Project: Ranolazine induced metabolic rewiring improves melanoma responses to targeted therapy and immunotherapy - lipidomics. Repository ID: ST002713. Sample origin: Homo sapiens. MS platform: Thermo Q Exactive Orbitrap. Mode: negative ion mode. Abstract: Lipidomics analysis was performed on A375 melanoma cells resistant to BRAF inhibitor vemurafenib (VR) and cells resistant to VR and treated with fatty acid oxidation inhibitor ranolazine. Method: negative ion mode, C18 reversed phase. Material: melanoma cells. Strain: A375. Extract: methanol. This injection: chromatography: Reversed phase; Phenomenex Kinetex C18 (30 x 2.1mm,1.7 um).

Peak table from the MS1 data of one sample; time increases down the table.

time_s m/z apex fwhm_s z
233 759.798 8.0e4 6 1
233 214.145 7.8e4 44 -
233 269.177 7.8e4 25 -
233 181.098 7.7e4 44 -
233 411.349 7.1e4 58 -
233 429.250 6.9e4 62 -
233 1046.803 6.8e4 4 -
233 303.145 6.7e4 60 -
233 182.082 6.7e4 39 -
233 341.270 6.6e4 28 -
233 195.114 6.4e4 46 -
233 457.245 6.3e4 69 -
233 369.193 6.2e4 65 -
233 195.102 5.8e4 62 -
233 437.241 5.8e4 21 -
233 425.328 5.4e4 30 -
233 427.198 5.3e4 62 -
233 271.083 5.2e4 30 -
233 505.267 5.2e4 56 -
233 457.209 5.2e4 59 -
233 325.239 5.1e4 63 -
233 443.193 5.1e4 59 -
233 399.276 5.1e4 58 -
233 503.251 5.1e4 63 -
233 311.260 4.9e4 63 -
233 427.234 4.9e4 61 -
233 261.146 4.8e4 34 -
233 339.146 4.8e4 52 -
233 413.255 4.8e4 57 -
233 297.171 4.8e4 53 -
233 503.287 4.7e4 63 -
233 397.188 4.6e4 58 -
233 341.125 4.6e4 59 -
233 253.109 4.5e4 62 -
233 517.303 4.5e4 4 -
233 471.224 4.5e4 61 -
233 345.229 4.4e4 62 -
233 519.282 4.4e4 58 -
233 274.139 4.4e4 5 -
233 301.203 4.3e4 58 -
233 157.061 4.2e4 36 -
233 463.257 4.2e4 52 -
233 457.281 4.1e4 51 -
233 279.172 4.1e4 33 -
233 371.136 4.1e4 5 -
233 297.208 4.0e4 6 -
233 238.145 3.9e4 4 -
234 993.814 1.2e5 3 1
234 996.788 1.2e5 4 1
234 967.799 1.1e5 3 1
234 389.183 1.1e5 108 -
234 375.203 1.0e5 71 -
234 385.188 8.7e4 63 -
234 299.260 8.3e4 67 -
234 269.140 6.7e4 67 -
234 299.223 6.7e4 61 -
234 171.066 6.6e4 64 -
234 357.229 5.7e4 60 -
234 969.997 5.4e4 4 1
234 315.109 5.3e4 62 -
234 141.066 4.8e4 35 -
234 515.287 4.6e4 51 -
234 200.129 4.6e4 37 -
234 425.365 4.6e4 55 -
234 355.141 4.6e4 27 -
234 399.167 4.4e4 60 -
234 467.375 4.4e4 3 -
234 143.034 4.2e4 62 -
234 491.288 4.0e4 55 -
234 169.086 9.3e4 98 -
234 283.156 9.1e4 74 -
234 343.141 9.1e4 65 -
234 213.113 7.2e4 67 -
234 327.218 6.9e4 59 -
234 919.754 6.6e4 6 1
234 893.741 6.6e4 3 -
234 333.193 6.5e4 60 -
234 311.151 6.2e4 65 -
234 1019.829 5.1e4 3 -
234 329.198 5.1e4 26 -
234 169.050 5.0e4 57 -
234 339.183 4.9e4 59 -
234 312.173 4.7e4 60 -
234 369.265 4.6e4 35 -
234 383.318 4.5e4 23 -
234 453.235 4.5e4 19 -
234 533.298 4.3e4 61 -
234 401.255 4.1e4 54 -
234 353.307 3.9e4 52 -
235 299.187 1.1e5 60 -
235 212.129 1.1e5 48 -
235 255.088 9.2e4 61 -
235 241.145 9.2e4 81 -
235 152.071 8.6e4 52 -
235 341.161 7.2e4 66 -
235 433.245 6.7e4 69 -
235 365.165 6.3e4 40 -
235 477.271 5.6e4 63 -
235 233.103 5.0e4 57 -
235 385.152 4.6e4 51 -
235 301.094 3.3e4 3 -
235 429.214 8.5e4 69 -
235 242.177 7.9e4 28 -
235 198.113 6.2e4 44 -
235 399.240 6.1e4 28 -
235 225.125 5.1e4 38 -
235 1022.802 4.8e4 3 -
235 369.156 4.7e4 61 -
235 243.124 1.6e5 101 -
235 185.081 1.3e5 64 -
235 229.108 1.3e5 64 -
235 157.050 1.2e5 62 -
235 289.130 1.1e5 62 -
235 213.077 1.0e5 67 -
235 139.006 1.0e5 70 -
235 391.199 9.7e4 58 -
235 259.155 9.4e4 126 -
235 387.167 7.9e4 62 -
235 271.192 7.8e4 64 -
235 383.281 7.5e4 27 -
235 259.083 7.1e4 61 -
235 343.213 6.8e4 70 -
235 389.219 6.2e4 67 -
235 269.104 6.2e4 65 -
235 263.950 5.8e4 20 -
235 325.202 4.8e4 60 -
235 144.066 4.8e4 38 -
235 946.773 4.7e4 3 -
235 289.166 4.7e4 63 -
235 349.188 4.4e4 58 -
235 321.156 4.3e4 49 -
235 329.234 4.2e4 50 -
235 145.050 3.8e4 67 -
235 429.177 3.8e4 52 -
235 257.213 3.8e4 6 -
236 243.160 1.4e5 26 -
236 201.077 1.2e5 64 -
236 286.167 1.2e5 69 -
236 199.097 1.2e5 64 -
236 313.166 1.2e5 97 -
236 229.145 1.1e5 64 -
236 227.129 1.1e5 83 -
236 371.208 1.0e5 117 -
236 255.124 1.0e5 63 -
236 169.098 9.3e4 44 -
236 243.088 8.5e4 62 -
236 317.125 8.1e4 60 -
236 413.219 7.9e4 68 -
236 215.129 7.9e4 37 -
236 297.135 7.8e4 63 -
236 375.167 7.5e4 69 -
236 139.076 7.4e4 54 -
236 197.082 6.3e4 65 -
236 210.113 6.1e4 36 -
236 311.223 6.0e4 58 -
236 150.055 5.8e4 41 -
236 187.134 5.7e4 40 -
236 379.198 5.6e4 60 -
236 309.174 5.5e4 62 -
236 168.066 5.4e4 37 -
236 197.118 5.3e4 60 -
236 167.071 5.0e4 62 -
236 189.040 5.0e4 18 -
236 253.181 4.7e4 65 -
236 231.135 4.7e4 39 -
236 175.097 4.6e4 23 -
236 403.235 4.6e4 62 -
236 247.119 4.6e4 51 -
236 355.250 4.5e4 26 -
236 353.199 4.4e4 59 -
236 239.140 4.4e4 22 -
236 164.071 4.3e4 39 -
236 153.066 4.2e4 36 -
236 441.214 4.1e4 56 -
236 411.203 4.0e4 18 -
236 443.243 3.6e4 4 -
236 373.187 1.6e5 106 -
236 257.103 1.5e5 67 -
236 345.156 1.5e5 63 -
236 333.156 1.2e5 63 -
236 201.113 1.1e5 62 -
236 301.130 1.1e5 60 -
236 285.135 9.8e4 77 -
236 327.146 8.7e4 69 -
236 187.061 8.4e4 62 -
236 433.209 7.3e4 68 -
236 285.171 7.0e4 61 -
236 431.193 6.9e4 65 -
236 317.197 6.8e4 74 -
236 170.082 6.1e4 38 -
236 373.152 6.0e4 62 -
236 355.286 5.9e4 67 -
236 305.161 5.7e4 61 -
236 397.333 5.4e4 70 -
236 329.176 5.2e4 23 -
236 385.224 5.2e4 62 -
236 359.136 4.6e4 57 -
236 383.208 4.5e4 54 -
236 421.187 4.3e4 10 -
236 183.066 3.9e4 60 -
236 159.102 3.9e4 34 -
236 233.176 3.8e4 5 -
236 487.292 3.6e4 3 -
236 359.172 1.4e5 72 -
236 403.198 1.1e5 65 -
236 411.158 9.4e4 22 -
236 327.182 7.7e4 59 -
236 359.208 6.8e4 66 -
236 443.229 6.7e4 65 -
236 467.287 6.5e4 61 -
236 297.280 6.5e4 66 -
236 972.784 6.5e4 6 -
236 998.803 6.5e4 5 1
236 449.241 6.4e4 32 -
236 239.129 6.0e4 65 -
236 489.235 5.7e4 31 -
236 995.828 5.3e4 2 -
236 517.266 4.9e4 62 -
236 377.219 4.9e4 56 -
236 363.204 4.8e4 63 -
236 361.224 4.8e4 63 -
236 531.282 4.7e4 61 -
236 485.240 4.6e4 54 -
236 501.235 4.6e4 49 -
236 151.076 4.4e4 60 -
236 214.108 4.2e4 34 -
236 1012.045 4.2e4 5 -
236 507.282 4.1e4 51 -
236 477.234 4.0e4 49 -
236 189.113 4.0e4 21 -
236 397.260 4.0e4 3 -
236 790.564 3.8e4 17 -
236 451.256 3.8e4 48 -
236 179.082 3.8e4 4 -
236 847.584 3.7e4 10 -
237 313.130 8.3e4 69 -
237 291.146 7.0e4 60 -
237 787.829 6.3e4 6 1
237 487.256 6.2e4 59 -
237 471.261 6.0e4 66 -
237 397.224 5.4e4 59 -
237 267.124 5.3e4 61 -
237 158.082 5.1e4 39 -
237 283.229 5.1e4 64 -
237 253.145 4.6e4 59 -
237 921.772 4.5e4 2 -
237 1024.819 4.5e4 3 -
237 467.375 3.9e4 46 -
237 177.092 3.8e4 50 -
237 138.055 3.7e4 22 -
237 371.245 3.7e4 14 -
237 273.171 3.5e4 4 -
237 286.203 3.4e4 18 -
237 155.071 1.4e5 107 -
237 217.108 1.1e5 90 -
237 225.927 1.0e5 27 -
237 343.177 1.0e5 61 -
237 371.172 9.6e4 99 -
237 401.183 8.2e4 65 -
237 287.151 8.1e4 61 -
237 173.081 6.9e4 34 -
237 271.156 6.5e4 60 -
237 329.125 6.1e4 61 -
237 373.224 5.5e4 63 -
237 231.124 5.5e4 63 -
237 326.188 5.4e4 58 -
237 345.193 5.3e4 62 -
237 131.070 5.2e4 36 -
237 287.187 5.1e4 65 -
237 313.203 5.1e4 58 -
237 229.072 4.9e4 59 -
237 417.177 4.8e4 63 -
237 413.182 4.7e4 61 -
237 385.260 4.7e4 56 -
237 137.060 4.6e4 60 -
237 526.253 4.4e4 58 -
237 192.103 3.9e4 18 -
237 198.077 3.5e4 5 -
238 228.161 1.6e5 67 -
238 299.114 8.8e4 67 -
238 183.102 7.4e4 65 -
238 489.271 6.6e4 64 -
238 298.247 6.6e4 66 -
238 239.092 6.5e4 68 -
238 293.180 4.9e4 61 -
238 443.266 4.8e4 58 -
238 200.093 4.8e4 58 -
238 367.286 4.0e4 45 -
238 716.526 3.8e4 6 -
238 204.973 3.4e4 11 -
238 339.201 1.5e5 59 -
238 801.845 5.3e4 8 1
238 256.200 4.0e4 3 -
238 211.098 5.8e4 64 -
238 501.272 5.0e4 60 -
238 188.129 5.0e4 39 -
238 533.353 4.9e4 37 -
238 155.082 4.0e4 20 -
238 257.151 3.5e4 19 -
239 297.153 9.8e4 62 -
239 168.102 9.2e4 48 -
239 391.306 3.6e4 36 -
239 341.197 7.7e4 69 -
239 455.266 3.9e4 45 -
239 227.140 3.8e4 16 -
239 475.292 3.7e4 46 -
239 435.261 3.6e4 3 -
239 493.500 3.5e4 5 -
239 208.098 3.5e4 16 -
239 225.161 3.5e4 7 -
239 529.265 3.4e4 17 -
239 353.161 3.4e4 5 -
239 214.189 3.1e4 3 -
240 197.129 5.5e4 39 -
240 419.194 4.3e4 53 -
240 274.139 3.3e4 12 -
240 329.289 7.5e4 50 -
240 441.250 4.2e4 48 -
240 214.153 3.7e4 47 -
240 641.573 3.7e4 15 -
240 545.297 3.3e4 12 -
240 343.250 3.1e4 3 -
241 353.271 3.6e4 15 -
241 306.202 4.7e4 36 -
241 517.303 4.2e4 46 -
241 231.143 3.4e4 16 -
241 455.229 3.4e4 14 -
242 829.876 5.7e4 6 1
242 1054.090 3.3e4 2 -
242 256.200 3.3e4 4 -
242 449.295 3.8e4 28 -
242 151.051 3.4e4 4 -
242 529.303 3.2e4 3 -
242 371.136 3.1e4 5 -
242 195.139 2.8e4 4 -
242 531.318 3.3e4 3 -
242 226.109 3.2e4 18 -
242 535.405 3.1e4 3 -
242 311.187 2.9e4 3 -
243 209.949 8.4e4 21 -
243 194.118 4.4e4 37 -
243 843.892 4.2e4 5 1
243 257.213 3.4e4 45 -
243 214.189 2.9e4 15 -
244 155.082 3.9e4 12 -
244 341.209 3.7e4 11 -
244 179.082 3.5e4 4 -
244 174.113 3.2e4 8 -
244 222.114 2.9e4 6 -
244 233.176 3.3e4 11 -
244 141.091 2.9e4 11 -
244 319.140 2.9e4 9 -
244 297.208 3.5e4 8 -
244 198.077 2.9e4 12 -
245 593.374 3.7e4 27 -
245 411.240 3.0e4 5 -
245 441.287 3.0e4 8 -
245 239.060 2.6e4 3 -
245 871.924 3.2e4 5 -
246 213.124 3.5e4 14 -
246 241.156 3.2e4 13 -
246 165.103 3.0e4 9 -
246 267.234 3.0e4 10 -
246 191.107 2.5e4 2 -
246 253.156 3.2e4 5 -
246 716.525 3.0e4 5 -
246 216.096 2.9e4 3 -
247 537.490 2.8e4 5 -
247 421.246 2.5e4 2 -
247 531.319 2.7e4 5 -
247 375.240 2.5e4 7 -
248 179.082 3.0e4 7 -
248 256.200 2.9e4 3 -
249 427.307 3.0e4 4 -
249 535.313 2.7e4 3 -
249 134.060 2.6e4 3 -
249 487.292 3.0e4 3 -
249 178.087 2.9e4 7 -
249 261.098 2.9e4 7 -
249 181.087 2.8e4 10 -
249 300.182 2.7e4 5 -
249 231.160 2.5e4 4 -
249 151.050 3.2e4 8 -
250 265.156 3.1e4 2 -
250 248.141 2.5e4 8 -
250 194.049 2.8e4 9 -
251 204.973 2.7e4 5 -
251 335.172 2.3e4 3 -
252 191.107 2.6e4 2 -
252 174.113 3.0e4 4 -
252 156.066 2.3e4 2 -
253 175.133 2.6e4 5 -
253 225.161 2.8e4 7 -
253 469.244 2.5e4 5 -
254 277.067 3.1e4 9 -
254 371.245 2.3e4 2 -
255 256.200 2.5e4 6 -
256 453.236 3.1e4 2 -
256 377.183 2.5e4 8 -
256 193.087 2.6e4 4 -
